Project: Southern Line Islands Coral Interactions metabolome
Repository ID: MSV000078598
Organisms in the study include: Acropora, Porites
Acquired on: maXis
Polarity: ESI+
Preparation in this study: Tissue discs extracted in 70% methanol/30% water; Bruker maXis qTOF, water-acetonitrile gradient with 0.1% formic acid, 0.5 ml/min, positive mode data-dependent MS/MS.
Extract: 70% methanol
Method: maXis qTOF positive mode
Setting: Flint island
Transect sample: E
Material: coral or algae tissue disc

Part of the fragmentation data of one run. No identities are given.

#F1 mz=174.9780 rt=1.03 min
90.975 236
92.916 260
100.957 248
106.988 200
120.958 303
122.947 170
138.951 999
139.945 182
139.962 266
153.971 279
154.951 291
156.963 424
157.961 272
158.970 291

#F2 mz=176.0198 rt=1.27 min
99.963 329
100.136 256
100.951 322
116.978 302
122.952 256
124.972 302
133.980 388
135.056 401
138.954 519
139.955 322
140.958 322
150.956 263
156.961 999
158.969 276

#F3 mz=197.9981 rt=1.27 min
100.955 286
116.929 269
117.952 292
118.970 292
120.949 251
138.963 257
138.987 292
153.201 304
156.963 999
156.984 292
157.965 240
161.975 275
174.971 485
176.982 245

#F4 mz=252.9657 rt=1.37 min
136.919 400
160.001 374
167.967 443
181.919 374
183.941 382
187.939 356
193.884 374
194.911 495
198.927 365
212.923 452
216.938 625
218.936 521
231.930 382
234.953 999

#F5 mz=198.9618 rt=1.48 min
110.012 265
116.974 415
122.950 343
134.943 247
136.936 277
138.955 554
143.087 265
150.953 277
156.964 897
158.968 331
158.985 271
174.974 999
176.971 253
191.040 361

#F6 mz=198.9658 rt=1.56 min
96.939 293
100.952 285
106.991 315
111.918 360
128.923 323
139.952 601
140.959 338
141.013 293
141.967 390
144.036 368
144.926 360
156.963 999
158.971 330
174.972 639

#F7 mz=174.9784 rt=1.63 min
88.984 444
106.989 504
108.977 454
115.965 424
116.930 394
120.946 383
122.954 494
134.942 313
138.950 989
140.959 444
156.963 999
157.963 434
158.980 323
161.098 565

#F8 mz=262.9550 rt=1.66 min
150.934 327
154.958 436
166.023 309
208.954 390
212.946 436
226.926 263
237.002 354
238.106 409
239.937 999
242.943 427
244.937 354
246.949 345
252.914 490
261.105 481

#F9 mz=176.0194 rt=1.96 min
104.959 362
107.049 338
110.014 234
118.961 314
120.945 322
120.967 290
122.934 266
122.950 338
134.959 250
138.952 758
139.952 330
156.963 999
158.963 242
168.962 282

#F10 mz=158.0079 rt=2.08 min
88.957 359
97.962 506
105.944 281
115.968 999
125.015 274
131.086 169
133.978 239
134.939 176

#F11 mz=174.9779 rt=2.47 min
99.975 265
105.067 209
116.976 408
120.955 504
122.949 367
128.080 214
132.899 229
133.980 219
134.941 331
138.953 810
139.141 245
140.931 209
140.956 331
156.961 999

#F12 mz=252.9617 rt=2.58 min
156.916 487
159.080 429
179.904 396
180.925 355
182.917 363
186.933 305
198.929 405
199.926 314
200.950 520
209.930 405
216.937 471
227.935 355
234.949 999
235.961 322

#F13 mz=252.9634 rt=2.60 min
116.931 446
140.926 456
162.972 466
167.061 369
172.954 330
196.947 495
198.930 999
200.931 640
208.922 369
216.922 417
217.929 427
218.941 359
232.926 427
234.947 921

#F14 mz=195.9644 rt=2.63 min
87.943 336
116.931 381
120.956 351
128.066 282
134.945 252
138.951 999
138.977 397
139.954 412
140.962 259
142.029 259
144.983 351
150.961 328
156.960 618
174.968 503

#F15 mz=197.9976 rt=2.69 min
100.952 238
120.936 233
128.957 153
132.945 199
134.945 153
138.953 261
140.954 312
156.961 999
157.960 301
166.043 329
166.958 284
174.970 664
176.966 165
176.990 221

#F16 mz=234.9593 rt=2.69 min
103.015 367
114.958 284
136.919 999
146.914 458
152.935 422
156.969 376
160.906 275
179.930 367
182.925 394
198.914 706
200.928 284
200.995 330
208.923 394
219.165 312

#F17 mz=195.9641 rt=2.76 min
113.944 449
116.934 326
124.954 265
138.950 999
140.959 265
148.067 438
154.983 449
156.967 398
156.974 438
157.001 377
166.965 275
170.957 449
174.988 560
176.971 173

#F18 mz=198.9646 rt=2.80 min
116.979 708
131.962 307
132.961 338
134.948 346
138.950 818
140.961 291
154.958 401
156.963 999
157.970 440
169.081 330
174.976 574
178.890 299
182.895 275
192.995 268

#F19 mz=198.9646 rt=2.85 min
106.991 316
116.928 288
116.976 345
122.948 618
138.953 999
139.949 273
140.981 316
156.963 905
158.971 518
174.974 676
175.977 402
176.985 338
185.092 288
194.916 345

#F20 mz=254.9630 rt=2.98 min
157.975 296
167.913 333
168.926 244
178.917 333
180.919 274
198.926 525
199.923 555
209.913 266
216.930 348
217.941 333
218.924 274
234.950 999
236.947 681
252.951 259

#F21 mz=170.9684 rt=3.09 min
116.929 999
116.970 358
131.933 391
134.943 532
134.972 456
135.975 434
152.948 369
152.999 348

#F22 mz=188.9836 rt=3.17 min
100.961 593
101.957 351
104.953 384
115.053 384
118.965 999
119.087 582
129.899 351
132.947 362
134.937 384
140.964 637
152.950 505
152.967 395
176.981 373
177.005 187

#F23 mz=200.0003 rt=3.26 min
102.952 378
116.912 263
116.936 331
117.069 283
122.945 290
134.943 310
138.951 999
139.953 257
140.952 304
142.953 331
156.961 479
158.966 385
159.945 297
175.976 304

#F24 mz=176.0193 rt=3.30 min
100.956 313
106.991 394
116.929 242
118.967 434
120.947 293
122.947 323
134.942 333
138.951 999
140.945 414
152.958 565
156.963 424
158.968 454

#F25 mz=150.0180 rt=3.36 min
98.958 303
106.067 383
116.931 696
134.939 999

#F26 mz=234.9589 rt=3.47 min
96.995 340
120.938 439
132.065 439
134.945 648
156.974 999
168.923 670
169.972 439
178.000 417
183.973 549
192.998 395
198.930 582
208.931 373
216.943 911
218.957 483

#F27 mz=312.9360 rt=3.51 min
109.021 410
109.098 631
122.097 442
141.094 536
149.059 410
177.030 484
178.048 421
207.902 389
233.035 536
259.913 599
260.933 389
267.935 484
276.909 999
295.914 379

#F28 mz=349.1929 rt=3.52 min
167.923 813
170.923 660
172.096 660
182.086 626
228.076 813
232.929 694
244.089 643
262.864 999
265.945 609
268.857 813
276.886 880
279.898 728
290.889 711
339.917 762

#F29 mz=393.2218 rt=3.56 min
137.097 999
140.148 646
144.998 842
149.023 999
161.950 823
232.999 685
237.048 666
246.977 862
288.853 979
290.900 725
295.350 881
310.848 823
314.844 803
348.358 744

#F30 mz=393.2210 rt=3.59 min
149.023 999
164.105 346
186.920 228
243.868 417
271.081 291
272.108 228
273.068 244
304.893 496
323.251 260
333.882 385
349.186 362
360.868 323
362.291 315
371.850 370

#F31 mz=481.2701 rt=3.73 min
137.026 603
295.154 586
307.857 758
327.814 930
335.936 792
340.335 758
347.380 758
350.220 758
356.799 999
358.779 809
363.822 844
370.048 930
370.890 620
443.152 671

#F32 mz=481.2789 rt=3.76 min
137.078 557
181.056 884
206.129 768
340.867 730
351.917 634
357.799 730
358.858 845
364.897 864
371.017 845
381.405 999
384.857 941
386.854 634
421.890 595
433.837 999

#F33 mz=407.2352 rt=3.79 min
145.103 423
186.039 458
214.896 529
222.163 329
232.877 341
255.023 294
270.907 458
274.889 447
281.104 376
287.133 388
296.876 517
311.373 400
323.221 999
366.816 317

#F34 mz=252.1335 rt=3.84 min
134.938 313
137.057 283
143.091 380
160.911 328
171.038 343
179.093 276
183.919 268
198.914 336
198.933 320
210.935 380
216.928 522
216.948 999
233.950 313
234.947 291

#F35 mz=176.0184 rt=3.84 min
120.927 269
120.952 395
122.946 403
134.982 285
138.951 344
139.952 420
140.962 294
146.970 252
156.972 999
158.970 235
159.058 260
162.978 479

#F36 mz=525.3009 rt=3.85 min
96.924 952
129.032 999
138.070 906
216.900 674
245.041 767
373.933 674
374.842 743
415.222 743
428.796 859
430.326 790
436.824 975
451.302 767
517.813 859
523.285 813

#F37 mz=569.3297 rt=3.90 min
147.078 525
269.177 627
323.110 948
341.235 491
354.842 779
396.386 661
403.334 677
412.237 796
427.847 593
449.796 694
452.807 644
456.860 644
563.751 610
567.296 999

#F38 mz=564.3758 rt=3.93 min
113.070 559
133.083 999
177.111 291
232.015 330
283.351 338
370.887 275
379.837 315
388.069 268
396.858 322
410.828 299
434.783 268
438.164 362
459.042 283
488.347 425

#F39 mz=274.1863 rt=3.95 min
146.941 233
168.078 233
172.115 223
173.111 239
185.118 999
188.972 239
198.939 315
212.920 277
215.130 255
228.955 299
234.949 304
242.921 255
243.921 299
256.171 472

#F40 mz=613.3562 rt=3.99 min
140.138 727
276.836 654
359.870 945
392.793 690
398.807 799
435.780 818
441.905 763
460.967 636
472.348 908
493.865 999
548.783 763
606.939 709
608.249 672
611.242 781

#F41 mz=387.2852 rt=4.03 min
75.100 156
115.041 181
157.109 145
178.119 192
205.130 999
212.856 156
224.907 141
245.905 166
254.871 145
307.935 145
314.847 156
318.939 177
332.897 159
362.264 148

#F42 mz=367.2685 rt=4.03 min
156.135 292
166.059 221
185.114 999
200.043 305
205.129 234
215.872 344
229.141 227
236.965 460
246.868 363
256.045 285
270.011 221
270.874 240
293.901 305
313.376 344

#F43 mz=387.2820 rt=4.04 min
113.923 159
151.032 164
178.121 954
179.122 232
181.083 291
183.119 200
205.132 999
206.135 209
207.100 204
285.130 159
294.881 223
301.922 195
318.889 232
364.932 168

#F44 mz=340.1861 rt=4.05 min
133.101 730
153.091 942
198.986 672
225.110 788
229.060 788
242.915 749
244.917 903
247.065 865
251.142 672
254.890 942
266.286 826
269.913 711
291.895 903
303.935 999

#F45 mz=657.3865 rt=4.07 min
127.039 484
198.893 515
266.103 437
343.076 936
364.855 531
417.886 640
450.384 577
474.257 500
477.270 500
524.778 999
532.879 546
563.251 562
576.732 421
615.910 390

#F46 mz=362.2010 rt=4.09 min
104.048 678
133.085 779
150.057 694
156.146 999
169.027 678
183.150 745
194.908 762
197.020 728
205.134 694
262.877 711
314.907 813
323.254 745
359.679 694
360.185 745

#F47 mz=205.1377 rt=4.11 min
100.955 440
116.931 529
118.965 999
120.950 440
122.962 420
128.053 480
145.089 500
146.943 460
148.079 410
156.976 450
162.955 509
174.983 370
183.982 390
193.984 420

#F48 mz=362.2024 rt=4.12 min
156.138 999
183.149 418
225.908 446
245.123 333
251.928 354
271.088 319
293.887 305
294.857 425
302.884 283
318.903 347
320.359 312
338.894 305
346.243 326
359.345 333

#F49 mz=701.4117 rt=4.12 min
184.890 456
205.128 825
293.175 760
382.028 804
436.882 695
523.098 521
537.729 673
550.758 630
568.792 673
569.823 478
585.383 999
614.771 652
654.766 521
669.325 695

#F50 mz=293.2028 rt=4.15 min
114.095 478
138.131 489
171.973 608
194.081 771
215.013 423
221.031 456
224.963 467
225.911 445
234.965 500
248.113 445
252.917 489
258.138 445
270.911 999
284.928 478

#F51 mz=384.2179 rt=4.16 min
154.132 34
156.137 52
178.121 91
183.148 112
185.819 37
197.901 32
201.086 32
205.131 999
206.135 63
236.916 34
277.091 32
337.880 31
347.867 36
368.881 30

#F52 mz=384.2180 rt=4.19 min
89.055 248
102.070 282
102.930 277
151.037 260
183.151 293
205.130 999
225.107 248
234.902 282
269.874 254
272.831 248
303.876 350
346.114 248
352.205 299
381.698 248

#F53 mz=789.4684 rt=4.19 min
124.049 808
134.093 659
135.047 638
355.222 893
477.314 638
546.041 744
609.359 808
655.709 957
688.732 999
692.949 510
696.017 617
698.140 808
745.011 531
767.004 681

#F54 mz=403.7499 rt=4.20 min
133.085 999
133.108 866
142.034 573
157.084 533
159.983 626
260.090 653
298.168 839
303.137 520
315.087 546
329.912 586
340.854 573
350.132 520
356.251 520
368.901 639

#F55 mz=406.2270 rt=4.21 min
133.088 602
143.070 561
164.105 698
175.096 657
275.127 670
309.922 698
319.874 657
339.228 616
340.225 999
360.898 643
366.881 643
378.361 602
403.212 711
404.252 807

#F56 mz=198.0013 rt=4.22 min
74.019 165
113.938 183
116.934 348
128.019 210
131.047 192
131.136 156
138.951 464
139.954 165
140.990 196
143.950 205
152.948 183
157.966 170
158.968 161
174.972 999

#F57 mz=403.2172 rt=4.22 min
111.075 581
118.985 790
124.080 999
133.087 593
210.984 523
261.127 453
271.062 430
296.922 500
318.921 453
319.117 430
321.864 465
336.845 453
339.217 476
372.860 558

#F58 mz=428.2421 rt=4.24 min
140.147 999
166.087 806
184.146 693
225.092 790
344.893 725
356.916 677
363.420 661
373.383 757
373.872 725
377.034 693
392.856 677
394.847 790
412.270 790
426.215 773

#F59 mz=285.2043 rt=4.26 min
170.097 148
184.111 529
185.119 999
191.910 154
196.119 148
198.129 186
199.136 393
210.128 165
212.144 414
227.115 204
227.157 160
240.173 384
241.174 213
244.939 278

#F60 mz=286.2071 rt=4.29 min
111.115 634
183.105 634
184.111 536
185.115 914
196.120 573
199.132 561
212.138 999
213.152 512
236.900 548
240.171 743
242.912 585
259.230 597
261.935 694
267.186 670
